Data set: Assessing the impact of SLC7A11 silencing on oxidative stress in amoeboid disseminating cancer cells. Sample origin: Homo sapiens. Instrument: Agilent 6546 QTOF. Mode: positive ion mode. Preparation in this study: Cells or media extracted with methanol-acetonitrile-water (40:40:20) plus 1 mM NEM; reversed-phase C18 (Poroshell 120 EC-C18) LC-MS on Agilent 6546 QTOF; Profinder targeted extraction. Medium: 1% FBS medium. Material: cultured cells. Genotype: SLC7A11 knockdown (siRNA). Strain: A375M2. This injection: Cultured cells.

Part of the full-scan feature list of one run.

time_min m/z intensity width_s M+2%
14.53 626.241 1.7e4 6 -
14.53 840.149 6.2e3 5 -
14.53 323.592 5.5e3 5 -
14.53 336.176 5.1e3 5 -
14.53 321.143 4.8e3 5 -
14.53 594.842 4.4e3 31 -
14.53 643.269 4.3e3 6 -
14.55 318.276 4.7e3 5 -
14.56 320.292 5.8e3 6 -
14.56 604.789 4.3e3 60 -
14.58 337.196 9.4e3 6 -
14.58 281.097 5.0e3 8 -
14.61 196.915 6.9e3 32 -
14.61 311.190 5.7e3 19 -
14.61 299.109 4.8e3 8 -
14.63 523.176 1.9e4 5 -
14.65 236.908 5.1e3 44 -
14.66 373.217 6.5e3 11 -
14.68 410.816 4.8e3 71 -
14.68 374.909 4.7e3 15 -
14.70 213.144 5.3e3 5 -
14.71 550.428 1.6e4 6 -
14.71 610.810 5.1e3 12 -
14.73 212.116 1.2e4 5 -
14.73 518.318 1.1e4 50 -
14.73 195.090 4.1e3 6 -
14.76 393.206 4.5e3 126 -
14.78 147.079 1.2e4 5 -
14.78 318.277 5.7e3 5 -
14.78 119.084 5.3e3 6 -
14.80 336.251 1.8e4 5 -
14.80 191.105 4.6e3 4 -
14.81 497.339 7.6e3 49 -
14.83 396.885 4.7e3 16 -
14.83 443.330 3.9e3 48 -
14.88 271.272 1.0e4 6 -
14.88 279.154 8.6e3 7 -
14.88 211.143 4.2e3 5 -
14.90 224.904 4.2e3 29 -
14.92 313.355 1.9e4 12 -
